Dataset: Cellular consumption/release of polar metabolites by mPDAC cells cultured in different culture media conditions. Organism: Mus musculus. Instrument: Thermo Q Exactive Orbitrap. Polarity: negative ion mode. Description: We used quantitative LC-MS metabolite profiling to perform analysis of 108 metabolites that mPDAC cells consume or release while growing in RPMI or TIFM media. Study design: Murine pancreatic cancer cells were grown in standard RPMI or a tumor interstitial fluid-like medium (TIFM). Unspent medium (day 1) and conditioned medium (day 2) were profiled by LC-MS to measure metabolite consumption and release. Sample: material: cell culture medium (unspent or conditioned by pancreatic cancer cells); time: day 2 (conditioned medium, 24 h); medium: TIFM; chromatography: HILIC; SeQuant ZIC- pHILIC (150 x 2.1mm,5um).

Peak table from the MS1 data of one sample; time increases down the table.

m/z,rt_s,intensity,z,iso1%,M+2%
119.312,550,6.4e4,-,-,-
334.915,550,6.2e4,-,-,-
104.413,550,6.1e4,-,-,-
288.919,550,5.9e4,-,-,-
277.933,550,5.6e4,-,-,-
159.067,550,5.5e4,-,-,-
414.879,550,5.3e4,-,-,-
152.873,550,5.3e4,-,-,-
312.356,550,5.1e4,-,-,-
360.118,550,4.8e4,-,-,-
115.972,550,4.8e4,-,-,-
162.539,550,4.7e4,-,-,-
98.812,550,4.6e4,-,-,-
211.939,550,4.5e4,-,-,-
138.024,550,4.4e4,-,-,-
74.212,550,4.3e4,-,-,-
128.693,550,4.3e4,-,-,-
74.843,550,4.2e4,-,-,-
287.173,550,4.2e4,-,-,-
440.875,550,4.2e4,-,-,-
81.197,550,3.6e4,-,-,-
176.458,550,3.5e4,-,-,-
193.543,550,3.4e4,-,-,-
121.884,550,3.4e4,-,-,-
74.531,550,3.1e4,-,-,-
136.864,551,1.3e5,-,-,-
131.958,551,1.1e5,-,-,-
269.903,551,7.6e4,-,-,-
662.406,551,6.7e4,-,-,-
350.363,551,6.4e4,-,-,-
464.176,551,6.0e4,-,-,-
224.244,551,6.0e4,-,-,-
250.851,551,5.6e4,-,-,-
221.008,551,5.6e4,-,-,-
88.005,551,5.5e4,-,-,-
192.244,551,5.2e4,-,-,-
144.137,551,5.1e4,-,-,-
85.196,551,5.1e4,-,-,-
206.216,551,5.1e4,-,-,-
115.974,551,5.1e4,-,-,-
232.613,551,5.1e4,-,-,-
146.047,551,5.1e4,-,-,-
245.160,551,4.9e4,-,-,-
205.874,551,4.7e4,-,-,-
144.032,551,4.6e4,-,-,-
184.704,551,4.6e4,-,-,-
188.428,551,4.5e4,-,-,-
155.718,551,4.2e4,-,-,-
143.302,551,4.2e4,-,-,-
158.589,551,4.2e4,-,-,-
301.903,551,4.2e4,-,-,-
93.007,551,4.1e4,-,-,-
150.205,551,3.7e4,-,-,-
115.938,551,3.7e4,-,-,-
72.690,551,3.3e4,-,-,-
75.477,551,3.3e4,-,-,-
90.446,551,3.3e4,-,-,-
73.602,551,3.3e4,-,-,-
74.230,551,2.9e4,-,-,-
220.015,552,9.7e4,-,-,-
334.980,552,8.2e4,-,-,-
423.967,552,7.2e4,-,-,-
159.483,552,6.7e4,-,-,-
469.733,552,6.3e4,-,-,-
261.007,552,5.3e4,-,-,-
259.057,552,5.2e4,-,-,-
149.316,552,4.7e4,-,-,-
753.671,552,4.6e4,-,-,-
164.985,552,4.5e4,-,-,-
166.953,552,3.9e4,-,-,-
160.554,552,3.5e4,-,-,-
88.799,552,3.4e4,-,-,-
79.106,552,2.8e4,-,-,-
252.103,553,1.6e5,-,-,-
321.006,553,1.4e5,-,-,-
325.029,553,1.3e5,-,-,-
150.891,553,1.2e5,-,-,-
160.843,553,1.2e5,-,-,-
318.013,553,1.2e5,-,-,-
254.884,553,8.0e4,-,-,-
174.830,553,7.2e4,-,-,-
167.016,553,6.1e4,-,-,-
138.021,553,5.4e4,-,-,-
137.893,553,5.2e4,-,-,-
384.526,553,5.0e4,-,-,-
264.923,553,4.4e4,-,-,-
237.872,553,4.3e4,-,-,-
179.925,553,4.2e4,-,-,-
135.069,554,2.3e5,-,-,-
168.838,554,1.9e5,-,-,-
172.832,554,1.2e5,-,-,-
282.036,554,6.9e4,-,-,-
289.052,554,6.8e4,-,-,-
80.917,554,6.3e4,-,-,-
159.430,554,5.8e4,-,-,-
396.987,554,4.8e4,-,-,-
184.063,554,4.8e4,-,-,-
129.057,554,4.5e4,-,-,-
132.031,554,3.4e4,-,-,-
222.048,556,1.8e5,-,-,-
260.982,556,1.4e5,-,-,-
166.027,556,9.4e4,-,-,-
523.383,556,5.0e4,-,-,-
115.982,556,4.6e4,-,-,-
154.029,556,3.6e4,-,-,-
194.908,557,2.0e5,-,-,-
293.012,557,1.9e5,-,-,-
258.984,557,1.7e5,-,-,-
295.009,557,9.2e4,-,-,-
299.032,557,6.9e4,-,-,-
265.005,557,4.4e4,-,-,-
637.929,558,6.9e4,-,-,-
401.119,558,6.5e4,-,-,-
98.977,558,4.6e4,-,-,-
215.008,558,4.5e4,-,-,-
94.978,559,8.2e4,-,-,-
255.824,559,6.2e4,-,-,-
221.043,559,6.1e4,-,-,-
753.655,559,4.4e4,-,-,-
140.073,559,4.1e4,-,-,-
104.005,559,3.7e4,-,-,-
823.960,559,2.7e4,-,-,-
87.046,559,2.2e4,-,-,-
119.313,559,2.0e4,-,-,-
215.024,560,2.0e5,-,-,-
74.025,560,2.0e5,-,-,-
395.099,560,7.2e4,-,-,-
212.023,560,5.8e4,-,-,-
257.821,560,5.3e4,-,-,-
118.047,560,5.2e4,-,-,-
113.000,560,5.0e4,-,-,-
304.062,560,4.2e4,-,-,-
258.923,560,3.9e4,-,-,-
146.104,560,2.8e4,-,-,-
261.025,560,2.5e4,-,-,-
224.224,560,2.4e4,-,-,-
271.311,560,2.3e4,-,-,-
182.086,561,1.4e5,-,-,-
219.036,561,1.3e5,-,-,-
328.030,561,8.8e4,-,-,-
223.058,561,8.6e4,-,-,-
176.011,561,6.8e4,-,-,-
176.046,561,4.9e4,-,-,-
668.104,561,3.7e4,-,-,-
116.973,561,2.7e4,-,-,-
397.096,561,2.5e4,-,-,-
287.176,561,2.1e4,-,-,-
109.240,561,2.0e4,-,-,-
292.018,563,8.3e4,-,-,-
190.041,563,8.1e4,-,-,-
225.056,563,3.9e4,-,-,-
215.057,563,3.3e4,-,-,-
137.988,563,3.2e4,-,-,-
72.010,563,2.2e4,-,-,-
215.064,564,7.0e4,-,-,-
284.065,564,5.2e4,-,-,-
203.058,564,4.1e4,-,-,-
137.037,564,3.5e4,-,-,-
523.379,564,3.4e4,-,-,-
242.963,564,2.7e4,-,-,-
166.959,564,2.7e4,-,-,-
118.048,565,6.2e4,-,-,-
315.154,565,4.0e4,-,-,-
307.116,565,3.6e4,-,-,-
192.038,565,3.4e4,-,-,-
136.041,565,3.2e4,-,-,-
201.040,565,2.4e4,-,-,-
334.050,565,2.3e4,-,-,-
292.075,566,1.3e5,-,-,-
309.134,566,6.4e4,-,-,-
302.130,566,6.1e4,-,-,-
242.082,566,4.1e4,-,-,-
125.901,566,3.5e4,-,-,-
190.020,566,3.3e4,-,-,-
119.049,566,3.1e4,-,-,-
137.992,566,2.3e4,-,-,-
264.924,566,2.1e4,-,-,-
159.080,567,7.6e4,-,-,-
214.076,567,5.8e4,-,-,-
326.125,567,5.7e4,-,-,-
155.061,567,5.1e4,-,-,-
90.019,567,3.5e4,-,-,-
339.145,567,2.4e4,-,-,-
294.399,567,2.4e4,-,-,-
308.150,567,2.1e4,-,-,-
197.024,569,1.3e5,-,-,-
188.022,569,8.2e4,-,-,-
346.169,569,6.5e4,-,-,-
226.050,569,4.9e4,-,-,-
174.018,569,3.4e4,-,-,-
116.026,569,2.3e4,-,-,-
180.068,569,2.0e4,-,-,-
387.168,570,2.0e5,1,17,-
134.037,570,9.2e4,-,-,-
297.111,570,7.4e4,-,-,-
230.022,570,7.0e4,-,-,-
294.072,570,4.7e4,-,-,-
197.097,570,4.7e4,-,-,-
423.966,570,4.5e4,-,-,-
159.068,570,3.7e4,-,-,-
668.102,570,3.4e4,-,-,-
130.088,570,3.2e4,-,-,-
540.220,570,2.8e4,-,-,-
199.026,570,2.8e4,-,-,-
85.201,570,2.3e4,-,-,-
185.966,570,2.3e4,-,-,-
176.058,570,2.2e4,-,-,-
167.030,570,2.2e4,-,-,-
166.040,571,1.7e5,-,-,-
256.098,571,9.8e4,-,-,-
85.030,571,9.8e4,-,-,-
168.037,571,5.7e4,-,-,-
649.310,571,4.2e4,-,-,-
130.072,571,4.1e4,-,-,-
780.382,571,3.2e4,-,-,-
74.994,571,2.9e4,-,-,-
184.705,571,2.4e4,-,-,-
131.060,572,1.6e5,-,-,-
654.346,572,6.6e4,-,-,-
282.094,572,6.1e4,-,-,-
785.417,572,4.7e4,-,-,-
518.238,572,3.2e4,-,-,-
187.063,572,3.0e4,-,-,-
152.045,573,2.1e5,-,-,-
96.985,573,9.9e4,-,-,-
125.002,573,7.7e4,-,-,-
214.046,573,6.5e4,-,-,-
77.015,573,5.4e4,-,-,-
676.329,573,4.7e4,-,-,-
204.058,573,3.4e4,-,-,-
753.706,573,2.8e4,-,-,-
463.891,573,2.7e4,-,-,-
98.817,573,2.6e4,-,-,-
206.216,573,2.3e4,-,-,-
97.521,573,2.1e4,-,-,-
366.112,574,2.5e5,-,-,-
139.986,574,1.7e5,-,-,-
392.204,574,1.5e5,-,-,-
268.098,574,1.3e5,-,-,-
204.032,574,9.0e4,-,-,-
379.149,574,8.9e4,-,-,-
463.097,574,6.2e4,-,-,-
545.256,574,6.1e4,-,-,-
289.052,574,6.1e4,-,-,-
637.940,574,5.9e4,-,-,-
523.274,574,4.1e4,-,-,-
690.324,574,3.4e4,-,-,-
372.133,576,1.7e5,-,-,-
159.488,576,6.1e4,-,-,-
195.081,576,6.1e4,-,-,-
130.052,576,5.0e4,-,-,-
175.063,576,4.8e4,-,-,-
344.130,576,2.7e4,-,-,-
294.403,576,2.6e4,-,-,-
135.046,576,2.6e4,-,-,-
171.068,576,2.5e4,-,-,-
184.030,576,2.4e4,-,-,-
567.238,576,2.4e4,-,-,-
203.058,576,2.3e4,-,-,-
116.036,576,2.3e4,-,-,-
316.148,577,2.1e5,-,-,-
88.038,577,1.1e5,-,-,-
88.044,577,1.0e5,-,-,-
222.043,577,7.7e4,-,-,-
243.057,577,5.6e4,-,-,-
436.168,577,3.7e4,-,-,-
141.992,578,1.2e5,-,-,-
165.042,578,1.1e5,-,-,-
276.105,578,9.2e4,-,-,-
88.033,578,6.9e4,-,-,-
136.053,578,6.3e4,-,-,-
332.110,578,4.8e4,-,-,-
89.038,578,4.3e4,-,-,-
215.003,578,4.2e4,-,-,-
360.014,578,4.1e4,-,-,-
469.117,578,4.1e4,-,-,-
199.002,578,3.6e4,-,-,-
130.048,578,3.4e4,-,-,-
698.309,578,3.4e4,-,-,-
401.119,578,3.0e4,-,-,-
160.042,578,2.1e4,-,-,-
268.106,579,1.2e5,-,-,-
222.064,579,5.0e4,-,-,-
88.050,579,3.7e4,-,-,-
215.063,579,3.5e4,-,-,-
364.139,579,3.3e4,-,-,-
290.139,579,3.0e4,-,-,-
144.040,579,2.9e4,-,-,-
328.030,579,2.7e4,-,-,-
182.076,579,2.4e4,-,-,-
225.063,579,2.1e4,-,-,-
283.032,580,2.1e5,-,-,-
361.010,580,1.7e5,1,14,-
149.047,580,1.4e5,-,-,-
194.048,580,1.4e5,-,-,-
239.025,580,6.6e4,-,-,-
274.126,580,4.7e4,-,-,-
637.922,580,4.4e4,-,-,-
299.033,580,4.1e4,-,-,-
305.098,580,3.8e4,-,-,-
125.901,580,3.7e4,-,-,-
75.009,580,3.4e4,-,-,-
80.917,580,2.6e4,-,-,-
224.067,580,2.2e4,-,-,-
116.929,582,1.6e5,-,-,-
149.056,582,1.3e5,-,-,-
215.046,582,1.2e5,-,-,-
209.936,582,8.5e4,-,-,-
87.009,582,7.8e4,-,-,-
211.075,582,5.7e4,-,-,-
141.018,582,5.4e4,-,-,-
215.049,582,5.3e4,-,-,-
371.163,582,5.3e4,-,-,-
417.191,582,5.2e4,-,-,-
547.172,582,5.1e4,-,-,-
275.121,582,4.6e4,-,-,-
553.192,582,4.4e4,-,-,-
166.064,582,3.6e4,-,-,-
265.004,582,3.0e4,-,-,-
267.002,582,2.8e4,-,-,-
215.017,582,2.7e4,-,-,-
283.083,582,2.7e4,-,-,-
278.984,582,2.5e4,-,-,-
155.011,582,2.3e4,-,-,-
288.056,582,2.1e4,-,-,-
131.036,583,2.1e5,-,-,-
123.049,583,1.9e5,-,-,-
74.024,583,1.3e5,-,-,-
356.092,583,1.1e5,-,-,-
293.013,583,9.4e4,-,-,-
235.956,583,7.7e4,-,-,-
174.956,583,6.1e4,-,-,-
367.030,583,5.8e4,-,-,-
212.067,583,3.9e4,-,-,-
295.010,583,3.8e4,-,-,-
125.025,583,3.5e4,-,-,-
288.911,583,2.9e4,-,-,-
195.907,583,2.9e4,-,-,-
215.057,583,2.7e4,-,-,-
105.039,584,2.2e5,-,-,-
336.165,584,1.5e5,-,-,-
127.052,584,1.4e5,-,-,-
205.054,584,1.2e5,-,-,-
232.926,584,7.2e4,-,-,-
184.074,584,4.9e4,-,-,-
201.040,584,2.9e4,-,-,-
211.933,584,2.9e4,-,-,-
153.018,584,2.8e4,-,-,-
78.920,584,2.2e4,-,-,-
103.004,584,2.2e4,-,-,-
319.030,585,1.5e5,1,18,-
288.078,585,7.9e4,-,-,-
277.061,585,6.6e4,-,-,-
98.026,585,3.4e4,-,-,-
438.988,585,2.8e4,-,-,-
366.146,585,2.5e4,-,-,-
100.032,585,2.4e4,-,-,-
136.045,585,2.0e4,-,-,-
194.908,586,2.0e5,-,-,-
115.005,586,6.8e4,-,-,-
312.089,586,2.4e4,-,-,-
117.930,586,2.1e4,-,-,-
124.002,587,1.8e5,-,-,-
292.061,587,1.1e5,-,-,-
145.056,587,7.6e4,-,-,-
145.069,587,6.6e4,-,-,-
324.047,587,5.4e4,-,-,-
77.040,587,5.2e4,-,-,-
297.078,587,4.4e4,-,-,-
98.975,587,3.4e4,-,-,-
109.042,587,3.3e4,-,-,-
227.528,587,2.6e4,-,-,-
463.973,587,2.4e4,-,-,-
121.684,587,2.3e4,-,-,-
176.458,587,2.2e4,-,-,-
132.031,587,2.2e4,-,-,-
167.025,589,1.3e5,-,-,-
382.051,589,5.2e4,-,-,-
128.010,589,4.5e4,-,-,-
291.133,589,4.3e4,-,-,-
164.999,589,4.2e4,-,-,-
178.073,589,2.4e4,-,-,-
313.097,590,9.4e4,-,-,-
167.045,590,9.3e4,-,-,-
173.047,590,8.1e4,-,-,-
165.027,590,8.1e4,-,-,-
309.090,590,3.4e4,-,-,-
668.175,590,3.4e4,-,-,-
159.427,590,2.9e4,-,-,-
116.072,590,2.9e4,-,-,-
284.270,590,2.2e4,-,-,-
115.954,590,2.2e4,-,-,-
149.076,591,2.0e5,-,-,-
108.013,591,1.2e5,-,-,-
146.060,591,1.0e5,-,-,-
423.938,591,7.1e4,-,-,-
201.073,591,4.1e4,-,-,-
408.047,591,4.1e4,-,-,-
151.077,591,3.6e4,-,-,-
287.174,591,2.6e4,-,-,-
